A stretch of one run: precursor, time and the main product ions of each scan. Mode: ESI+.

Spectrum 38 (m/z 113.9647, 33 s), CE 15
|m/z|intensità|
|:---|:---|
|113.9662|1.00|

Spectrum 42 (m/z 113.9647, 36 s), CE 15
|m/z|intensità|
|:---|:---|
|113.9658|1.00|

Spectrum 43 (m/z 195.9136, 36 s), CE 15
|m/z|intensità|
|:---|:---|
|118.9228|0.42|
|119.0972|0.22|
|121.9543|0.18|
|124.8992|0.14|
|132.9058|0.25|
|132.9112|0.16|
|134.9016|0.28|
|136.9112|0.27|
|136.9241|0.35|
|138.9520|1.00|
|139.9536|0.14|
|142.9094|0.19|
|153.9061|0.16|
|173.0516|0.14|

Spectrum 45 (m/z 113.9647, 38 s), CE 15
|m/z|intensità|
|:---|:---|
|113.9657|1.00|

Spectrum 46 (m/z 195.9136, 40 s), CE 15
|m/z|intensità|
|:---|:---|
|118.9238|0.26|
|120.9548|0.66|
|132.9059|0.22|
|132.9650|0.16|
|133.9124|0.20|
|136.9323|0.23|
|136.9369|0.27|
|138.9508|1.00|
|150.9125|0.19|
|151.8819|0.17|
|156.8990|0.20|
|156.9639|0.48|
|165.0925|0.34|
|177.9221|0.18|

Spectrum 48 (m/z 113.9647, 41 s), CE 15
|m/z|intensità|
|:---|:---|
|113.9651|1.00|

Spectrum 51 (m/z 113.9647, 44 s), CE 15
|m/z|intensità|
|:---|:---|
|113.9665|1.00|

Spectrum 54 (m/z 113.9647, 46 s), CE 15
|m/z|intensità|
|:---|:---|
|113.9629|1.00|

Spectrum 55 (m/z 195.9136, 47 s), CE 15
|m/z|intensità|
|:---|:---|
|118.9208|0.69|
|120.9425|0.32|
|120.9531|0.42|
|132.9050|0.99|
|133.9140|0.31|
|135.0488|0.24|
|136.8959|0.22|
|136.9219|0.75|
|138.9513|1.00|
|138.9657|0.38|
|139.9490|0.33|
|151.9012|0.26|
|156.9630|0.65|
|177.9203|0.26|

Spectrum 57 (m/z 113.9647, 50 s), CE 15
|m/z|intensità|
|:---|:---|
|107.4451|1.00|
|113.9647|1.00|

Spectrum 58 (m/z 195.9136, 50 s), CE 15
|m/z|intensità|
|:---|:---|
|118.9208|0.16|
|120.9553|0.13|
|122.9998|0.14|
|132.9061|0.24|
|138.9144|0.10|
|138.9535|1.00|
|139.8890|0.08|
|140.9488|0.08|
|150.9185|0.14|
|156.9640|0.28|
|176.9599|0.10|
|177.9046|0.08|
|178.9147|0.11|
|189.8716|0.09|

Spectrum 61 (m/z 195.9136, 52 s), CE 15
|m/z|intensità|
|:---|:---|
|110.0585|0.18|
|115.9651|0.14|
|120.9560|0.37|
|128.8729|0.16|
|132.9040|0.49|
|136.9045|0.12|
|136.9246|0.20|
|136.9373|0.19|
|138.9525|1.00|
|149.9073|0.14|
|156.9628|0.21|
|179.9200|0.19|
|185.9299|0.17|
|187.8527|0.18|

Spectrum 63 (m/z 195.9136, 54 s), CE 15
|m/z|intensità|
|:---|:---|
|121.9540|0.08|
|122.9487|0.11|
|132.9049|0.46|
|133.9123|0.23|
|134.8947|0.14|
|136.9049|0.23|
|138.9515|1.00|
|138.9652|0.20|
|139.8255|0.08|
|140.9147|0.13|
|149.9077|0.19|
|156.9657|0.32|
|158.8989|0.08|
|165.9903|0.09|

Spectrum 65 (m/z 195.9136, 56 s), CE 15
|m/z|intensità|
|:---|:---|
|124.8975|0.28|
|132.9053|0.27|
|134.8910|0.50|
|136.8957|0.24|
|136.9222|0.51|
|136.9327|0.63|
|137.8910|0.37|
|138.9475|0.37|
|138.9525|0.48|
|149.9037|0.22|
|154.9046|0.47|
|156.9647|1.00|
|158.9237|0.29|
|174.9744|0.21|

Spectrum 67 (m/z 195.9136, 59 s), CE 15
|m/z|intensità|
|:---|:---|
|118.9227|0.30|
|119.9167|0.29|
|132.9058|0.32|
|133.9033|0.19|
|133.9135|0.30|
|135.8959|0.21|
|136.9248|0.12|
|136.9312|0.13|
|138.9508|1.00|
|138.9541|0.40|
|144.0461|0.22|
|149.9270|0.21|
|156.9613|0.27|
|170.9173|0.12|

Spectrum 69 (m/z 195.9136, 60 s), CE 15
|m/z|intensità|
|:---|:---|
|100.9543|0.28|
|102.9439|0.31|
|112.9382|0.64|
|118.9205|0.37|
|124.9405|0.46|
|132.9037|1.00|
|134.9727|0.36|
|135.9041|0.54|
|136.9327|0.64|
|137.9215|0.30|
|173.8860|0.28|
|185.8809|0.55|
|185.9554|0.43|
|189.8907|0.50|

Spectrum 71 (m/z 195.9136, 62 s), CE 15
|m/z|intensità|
|:---|:---|
|108.9626|0.16|
|110.9618|0.06|
|110.9787|0.10|
|118.9225|0.06|
|120.9497|0.09|
|124.9412|1.00|
|125.9422|0.07|
|140.9193|0.06|
|154.9511|0.06|
|154.9696|0.11|
|156.9665|0.10|
|167.0303|0.08|
|177.0376|0.12|
|188.9207|0.07|

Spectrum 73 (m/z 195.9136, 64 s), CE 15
|m/z|intensità|
|:---|:---|
|100.9754|0.06|
|108.9629|0.36|
|109.9634|0.22|
|110.9584|0.08|
|110.9619|0.06|
|110.9791|0.10|
|112.0264|0.06|
|124.9407|1.00|
|126.9773|0.04|
|142.9477|0.06|
|154.9684|0.25|
|155.9697|0.15|
|159.0255|0.04|
|160.9154|0.05|

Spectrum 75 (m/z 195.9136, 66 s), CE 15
|m/z|intensità|
|:---|:---|
|108.9628|0.27|
|109.9634|0.05|
|110.9786|0.06|
|121.0262|0.05|
|124.9411|1.00|
|125.9412|0.11|
|126.9911|0.05|
|128.9378|0.05|
|137.9377|0.08|
|140.9171|0.07|
|142.9517|0.08|
|151.0720|0.08|
|152.9291|0.15|
|154.9675|0.05|

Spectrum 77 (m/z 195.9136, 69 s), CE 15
|m/z|intensità|
|:---|:---|
|103.7891|0.26|
|109.9278|0.23|
|110.0740|1.00|
|121.5689|0.23|
|136.2630|0.29|
|180.0929|0.27|

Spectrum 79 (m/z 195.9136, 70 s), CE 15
|m/z|intensità|
|:---|:---|
|117.9882|1.00|
|138.9740|0.83|
|147.0004|1.00|
|180.9671|0.69|

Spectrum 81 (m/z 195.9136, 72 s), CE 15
|m/z|intensità|
|:---|:---|
|113.9639|0.43|
|118.9198|0.89|
|119.8968|0.55|
|120.9528|0.73|
|126.9748|0.76|
|138.0255|0.49|
|138.0419|0.85|
|138.9549|0.49|
|151.9998|1.00|
|158.9023|0.51|
|164.9824|0.58|
|167.1580|0.49|
|169.8989|0.47|
|177.9280|0.85|

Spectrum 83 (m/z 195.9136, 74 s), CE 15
|m/z|intensità|
|:---|:---|
|105.9683|0.23|
|110.9756|0.38|
|119.0750|0.28|
|124.0369|0.20|
|125.0182|0.43|
|125.9548|0.19|
|126.9483|0.51|
|130.0502|0.48|
|133.0675|0.22|
|136.9911|0.34|
|153.0860|0.33|
|158.9974|1.00|
|170.9998|0.31|
|179.9398|0.57|

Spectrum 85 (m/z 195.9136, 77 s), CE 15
|m/z|intensità|
|:---|:---|
|110.9607|0.39|
|110.9761|1.00|
|114.9483|0.67|
|118.9226|0.59|
|124.9928|0.48|
|128.9620|0.69|
|134.9777|0.44|
|140.9847|0.46|
|149.1107|0.66|
|150.0657|0.62|
|169.9672|0.39|
|174.9698|0.51|
|176.9556|0.52|
|178.9673|0.43|

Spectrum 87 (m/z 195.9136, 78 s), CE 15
|m/z|intensità|
|:---|:---|
|110.0707|0.16|
|113.0350|0.17|
|118.9216|0.81|
|120.9529|0.28|
|133.1100|0.25|
|134.8941|0.31|
|135.8947|0.19|
|136.8939|0.13|
|136.9142|0.19|
|136.9343|1.00|
|156.9928|0.22|
|167.0857|0.23|
|177.9193|0.16|
|180.0654|0.13|

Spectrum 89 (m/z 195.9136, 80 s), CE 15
|m/z|intensità|
|:---|:---|
|106.0680|0.12|
|118.9221|1.00|
|120.9528|0.09|
|121.0755|0.10|
|134.0606|0.10|
|134.8922|0.22|
|136.9332|0.56|
|138.8905|0.13|
|151.0645|0.12|
|153.0660|0.36|
|154.9060|0.18|
|158.9202|0.10|
|163.0509|0.11|
|182.0939|0.11|

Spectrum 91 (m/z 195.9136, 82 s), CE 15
|m/z|intensità|
|:---|:---|
|111.0569|0.21|
|118.9223|0.87|
|134.8950|0.28|
|136.8923|1.00|
|136.8965|0.48|
|136.9323|0.78|
|138.8894|0.46|
|138.9549|0.25|
|152.0765|0.23|
|153.0663|0.35|
|154.0764|0.33|
|154.9094|0.40|
|154.9442|0.35|
|174.8868|0.21|

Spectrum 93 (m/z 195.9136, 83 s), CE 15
|m/z|intensità|
|:---|:---|
|108.0557|0.24|
|115.9832|0.22|
|118.9221|0.97|
|135.8955|0.35|
|136.8943|0.95|
|136.9297|0.45|
|136.9346|0.50|
|138.9531|0.44|
|153.0675|1.00|
|154.9039|0.32|
|156.9036|0.26|
|156.9610|0.36|
|169.9043|0.25|
|178.0520|0.25|

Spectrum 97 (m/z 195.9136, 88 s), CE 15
|m/z|intensità|
|:---|:---|
|118.9206|0.73|
|120.9528|0.20|
|122.9425|0.21|
|123.9492|0.19|
|134.8939|1.00|
|136.8939|0.38|
|136.9319|0.44|
|138.8908|0.33|
|138.9528|0.84|
|139.9562|0.33|
|153.0284|0.20|
|156.9300|0.24|
|156.9653|0.30|
|177.9192|0.36|

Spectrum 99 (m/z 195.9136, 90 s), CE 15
|m/z|intensità|
|:---|:---|
|118.9210|0.54|
|131.9154|0.28|
|132.9037|0.34|
|134.8926|0.45|
|135.0654|0.30|
|136.8944|0.75|
|136.9313|1.00|
|138.9188|0.69|
|138.9529|1.00|
|154.9021|0.37|
|154.9085|0.60|
|156.9610|0.33|
|176.9225|0.65|
|177.9212|0.35|

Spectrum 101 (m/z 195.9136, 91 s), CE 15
|m/z|intensità|
|:---|:---|
|111.0467|0.32|
|118.9216|0.61|
|120.9540|0.21|
|122.9155|0.12|
|136.8949|0.33|
|136.9310|0.28|
|137.0465|0.21|
|138.8887|0.12|
|138.9476|0.24|
|138.9525|1.00|
|150.9831|0.15|
|154.9066|0.23|
|156.9021|0.21|
|156.9616|0.47|

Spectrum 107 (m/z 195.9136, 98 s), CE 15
|m/z|intensità|
|:---|:---|
|107.0516|0.29|
|117.0465|0.30|
|118.9233|0.61|
|125.0523|0.36|
|134.8929|0.92|
|136.0772|0.30|
|136.9291|0.61|
|151.9389|0.35|
|152.0574|0.35|
|152.9042|1.00|
|176.8568|0.60|
|176.9236|0.27|
|179.9170|0.39|
|181.0756|0.45|

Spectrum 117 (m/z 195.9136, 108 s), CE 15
|m/z|intensità|
|:---|:---|
|110.9604|0.30|
|118.9219|0.96|
|120.9544|1.00|
|132.9060|0.41|
|136.8916|0.32|
|136.8960|0.61|
|136.9313|0.25|
|138.9524|0.94|
|140.9132|0.41|
|152.9077|0.29|
|154.9055|0.75|
|155.9740|0.54|
|160.9302|0.30|
|168.0665|0.61|

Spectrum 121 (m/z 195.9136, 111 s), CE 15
|m/z|intensità|
|:---|:---|
|115.9458|0.38|
|116.9064|0.40|
|118.9210|0.52|
|120.9409|0.33|
|120.9559|0.43|
|132.9030|0.42|
|134.8967|0.42|
|136.8922|0.90|
|136.8968|0.49|
|136.9233|0.70|
|136.9334|0.46|
|138.9511|1.00|
|138.9653|0.38|
|143.9693|0.34|

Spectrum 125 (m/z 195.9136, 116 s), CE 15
|m/z|intensità|
|:---|:---|
|108.0544|0.15|
|108.9745|0.09|
|117.9353|0.25|
|121.9538|0.09|
|135.8960|0.14|
|136.9235|0.32|
|136.9348|0.15|
|138.9524|1.00|
|148.9097|0.11|
|149.9092|0.11|
|154.9062|0.13|
|156.9602|0.35|
|156.9652|0.25|
|175.9135|0.09|

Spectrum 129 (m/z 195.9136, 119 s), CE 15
|m/z|intensità|
|:---|:---|
|103.9417|0.08|
|118.9230|0.11|
|132.9050|0.12|
|134.9042|0.10|
|136.8945|0.16|
|136.9323|0.16|
|138.8899|0.08|
|138.9529|1.00|
|139.9139|0.09|
|140.9487|0.09|
|140.9583|0.16|
|156.9617|0.11|
|157.9660|0.09|
|179.0902|0.14|

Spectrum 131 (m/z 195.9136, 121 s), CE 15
|m/z|intensità|
|:---|:---|
|118.9214|0.23|
|128.9527|0.13|
|132.9063|0.11|
|134.8954|0.10|
|135.8981|0.12|
|136.8934|0.10|
|136.9221|0.14|
|138.9526|1.00|
|139.8659|0.14|
|139.9512|0.14|
|149.9135|0.16|
|156.9624|0.38|
|156.9680|0.11|
|169.9050|0.15|

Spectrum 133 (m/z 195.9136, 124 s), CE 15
|m/z|intensità|
|:---|:---|
|104.0517|0.12|
|118.9212|0.33|
|132.9034|0.35|
|134.9030|0.11|
|135.8983|0.16|
|136.8949|0.15|
|138.9521|1.00|
|138.9654|0.40|
|139.9522|0.20|
|149.9071|0.15|
|150.9125|0.15|
|154.9088|0.11|
|156.9655|0.14|
|167.9749|0.12|

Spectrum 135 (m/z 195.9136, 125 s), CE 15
|m/z|intensità|
|:---|:---|
|118.9211|0.30|
|120.9547|0.29|
|122.9501|0.18|
|132.9045|0.30|
|134.8943|0.33|
|138.9522|0.99|
|138.9607|0.17|
|138.9648|0.22|
|139.9529|0.17|
|140.9489|0.38|
|148.0782|0.22|
|156.0794|0.23|
|156.9638|1.00|
|181.9887|0.21|

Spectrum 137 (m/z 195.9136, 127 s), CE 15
|m/z|intensità|
|:---|:---|
|110.9789|0.17|
|118.9232|0.42|
|120.0494|0.15|
|120.9524|0.32|
|123.9894|0.22|
|132.9060|0.21|
|134.8935|0.25|
|136.9351|0.22|
|138.9522|1.00|
|138.9639|0.25|
|148.9814|0.17|
|149.9076|0.26|
|156.9626|0.24|
|162.8872|0.16|

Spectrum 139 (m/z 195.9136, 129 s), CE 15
|m/z|intensità|
|:---|:---|
|110.9742|0.11|
|118.9222|0.17|
|120.9548|0.39|
|128.0634|0.20|
|132.9045|0.34|
|134.8974|0.16|
|136.8931|0.13|
|138.8893|0.19|
|138.9523|1.00|
|139.9543|0.31|
|140.9486|0.12|
|156.9626|0.64|
|157.9634|0.15|
|167.9293|0.12|

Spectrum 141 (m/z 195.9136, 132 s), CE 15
|m/z|intensità|
|:---|:---|
|110.9787|0.11|
|113.9872|0.11|
|120.9435|0.20|
|120.9532|0.24|
|135.8952|0.18|
|136.0234|0.24|
|136.9315|0.16|
|138.9520|1.00|
|147.9111|0.18|
|148.9447|0.14|
|154.9050|0.14|
|154.9825|0.11|
|156.9625|0.39|
|169.8913|0.11|

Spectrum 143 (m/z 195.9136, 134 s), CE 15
|m/z|intensità|
|:---|:---|
|118.9213|0.27|
|120.9247|0.12|
|120.9409|0.21|
|132.9058|0.24|
|134.8946|0.11|
|136.8951|0.19|
|136.9234|0.17|
|136.9332|0.30|
|138.9523|1.00|
|139.9544|0.23|
|140.9577|0.18|
|149.9076|0.15|
|156.9657|0.28|
|175.8589|0.13|

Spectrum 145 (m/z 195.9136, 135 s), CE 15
|m/z|intensità|
|:---|:---|
|123.0298|0.08|
|132.9040|0.25|
|132.9693|0.10|
|135.9719|0.10|
|136.9233|0.19|
|136.9308|0.22|
|138.9519|1.00|
|139.9540|0.12|
|140.9484|0.08|
|143.8609|0.14|
|154.9038|0.19|
|156.9643|0.39|
|157.9610|0.24|
|171.0603|0.14|

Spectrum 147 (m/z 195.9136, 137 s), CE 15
|m/z|intensità|
|:---|:---|
|118.9200|0.11|
|120.9553|0.23|
|132.9045|0.25|
|134.8915|0.07|
|136.9331|0.22|
|138.9520|1.00|
|139.9515|0.08|
|140.9609|0.08|
|149.9104|0.09|
|154.9072|0.21|
|156.9607|0.09|
|156.9646|0.28|
|177.9171|0.08|
|181.0963|0.07|

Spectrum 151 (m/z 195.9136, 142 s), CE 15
|m/z|intensità|
|:---|:---|
|106.9573|0.11|
|118.9220|0.17|
|120.9424|0.11|
|120.9547|0.14|
|129.9075|0.08|
|132.9038|0.11|
|136.8935|0.11|
|138.8988|0.13|
|138.9531|1.00|
|149.9116|0.08|
|156.8985|0.10|
|156.9651|0.26|
|169.0305|0.10|
|190.8533|0.07|

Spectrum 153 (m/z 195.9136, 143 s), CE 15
|m/z|intensità|
|:---|:---|
|120.9551|0.23|
|122.9162|0.11|
|132.9037|0.24|
|136.8893|0.08|
|136.8961|0.27|
|136.9308|0.24|
|138.8884|0.09|
|138.9520|1.00|
|140.8860|0.08|
|140.9602|0.17|
|156.8994|0.20|
|156.9648|0.44|
|158.9713|0.10|
|182.8709|0.09|

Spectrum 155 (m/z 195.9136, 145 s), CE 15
|m/z|intensità|
|:---|:---|
|118.9211|0.12|
|120.9554|0.15|
|121.9549|0.13|
|122.9135|0.11|
|132.9027|0.14|
|132.9708|0.12|
|136.9323|0.26|
|138.9527|1.00|
|138.9645|0.31|
|140.9491|0.09|
|154.9034|0.20|
|157.9621|0.10|
|161.0708|0.10|
|181.0660|0.09|

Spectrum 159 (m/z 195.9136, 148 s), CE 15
|m/z|intensità|
|:---|:---|
|104.9596|0.09|
|118.9230|0.19|
|122.9512|0.16|
|134.9516|0.10|
|136.9262|0.13|
|138.9518|1.00|
|140.9519|0.26|
|143.9228|0.22|
|150.9081|0.10|
|154.9035|0.11|
|156.9630|0.47|
|158.9604|0.10|
|172.9205|0.09|
|173.0527|0.16|

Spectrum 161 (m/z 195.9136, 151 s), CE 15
|m/z|intensità|
|:---|:---|
|118.9217|0.22|
|120.9551|0.19|
|128.9776|0.11|
|130.9700|0.17|
|132.9038|0.39|
|132.9647|0.11|
|136.8953|0.26|
|136.9327|0.55|
|138.9526|1.00|
|139.9538|0.12|
|140.9555|0.24|
|156.9628|0.63|
|174.8572|0.18|
|180.8976|0.16|

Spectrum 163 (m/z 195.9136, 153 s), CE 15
|m/z|intensità|
|:---|:---|
|116.9344|0.10|
|118.9233|0.33|
|125.9380|0.11|
|136.8945|0.14|
|136.9226|0.34|
|136.9316|0.20|
|138.9518|1.00|
|139.9528|0.29|
|149.9070|0.12|
|152.9014|0.13|
|156.9030|0.18|
|156.9625|0.11|
|158.9220|0.24|
|167.9167|0.26|

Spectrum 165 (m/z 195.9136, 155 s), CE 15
|m/z|intensità|
|:---|:---|
|112.9572|0.09|
|116.9340|0.12|
|117.9600|0.10|
|118.9223|0.14|
|120.9367|0.08|
|120.9433|0.18|
|133.9110|0.09|
|136.8964|0.14|
|136.9303|0.08|
|138.9519|1.00|
|139.9176|0.10|
|140.9544|0.16|
|149.9067|0.10|
|156.9635|0.16|

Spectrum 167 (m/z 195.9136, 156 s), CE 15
|m/z|intensità|
|:---|:---|
|118.9251|0.14|
|120.9410|0.33|
|120.9541|0.43|
|123.0943|0.13|
|136.9353|0.33|
|138.9527|1.00|
|138.9637|0.28|
|139.9532|0.14|
|140.9495|0.14|
|149.9082|0.28|
|156.9644|0.58|
|156.9731|0.16|
|160.9152|0.14|
|174.9881|0.14|

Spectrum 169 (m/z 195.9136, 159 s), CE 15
|m/z|intensità|
|:---|:---|
|113.9419|0.07|
|118.9205|0.08|
|120.9553|0.19|
|121.0003|0.11|
|132.9048|0.07|
|136.8960|0.08|
|136.9221|0.27|
|136.9324|0.20|
|138.9526|1.00|
|139.9533|0.19|
|140.9157|0.11|
|140.9632|0.09|
|156.9640|0.56|
|184.1101|0.08|

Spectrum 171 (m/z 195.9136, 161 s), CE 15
|m/z|intensità|
|:---|:---|
|108.0558|0.09|
|114.9676|0.11|
|118.9192|0.09|
|118.9235|0.09|
|120.9434|0.14|
|120.9530|0.17|
|122.9439|0.09|
|132.9056|0.14|
|136.9237|0.16|
|138.9529|1.00|
|139.9538|0.14|
|156.9628|0.17|
|177.9238|0.11|
|185.8424|0.11|

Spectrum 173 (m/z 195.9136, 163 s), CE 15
|m/z|intensità|
|:---|:---|
|108.9524|0.04|
|118.9209|0.24|
|120.9529|0.29|
|133.0747|0.05|
|135.8954|0.06|
|136.0464|0.05|
|136.9232|0.12|
|138.9523|1.00|
|140.1225|0.05|
|142.9065|0.06|
|150.9161|0.07|
|154.0863|0.07|
|156.9636|0.28|
|156.9742|0.08|

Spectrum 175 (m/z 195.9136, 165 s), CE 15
|m/z|intensità|
|:---|:---|
|118.9227|0.11|
|120.9410|0.11|
|136.8930|0.08|
|136.9249|0.04|
|136.9296|0.09|
|138.9520|1.00|
|140.9095|0.07|
|140.9481|0.06|
|152.0947|0.06|
|152.9068|0.07|
|154.9022|0.07|
|156.9260|0.09|
|156.9628|0.21|
|168.0316|0.06|

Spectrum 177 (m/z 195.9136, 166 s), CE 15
|m/z|intensità|
|:---|:---|
|118.9216|0.12|
|120.9403|0.09|
|120.9544|0.14|
|132.9045|0.11|
|136.8929|0.10|
|136.9209|0.05|
|136.9310|0.18|
|138.9527|1.00|
|139.9513|0.21|
|140.9479|0.08|
|156.8994|0.05|
|156.9599|0.09|
|156.9651|0.32|
|177.9213|0.06|

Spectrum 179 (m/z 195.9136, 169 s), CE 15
|m/z|intensità|
|:---|:---|
|104.9694|0.17|
|113.9639|0.21|
|120.9555|0.83|
|120.9768|0.20|
|132.9038|0.43|
|136.9219|0.16|
|136.9335|0.34|
|138.9516|1.00|
|138.9573|0.20|
|148.9483|0.18|
|156.9610|0.56|
|158.9680|0.14|
|163.9160|0.21|
|177.9418|0.15|

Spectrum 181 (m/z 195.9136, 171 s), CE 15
|m/z|intensità|
|:---|:---|
|118.9202|0.32|
|120.9551|0.13|
|122.9394|0.18|
|122.9509|0.20|
|132.9052|0.22|
|136.8949|0.31|
|136.9243|0.30|
|138.9509|0.43|
|138.9543|1.00|
|138.9630|0.18|
|139.9502|0.20|
|140.9139|0.12|
|149.9087|0.17|
|156.9625|0.40|

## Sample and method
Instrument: Waters SYNAPT G2-S
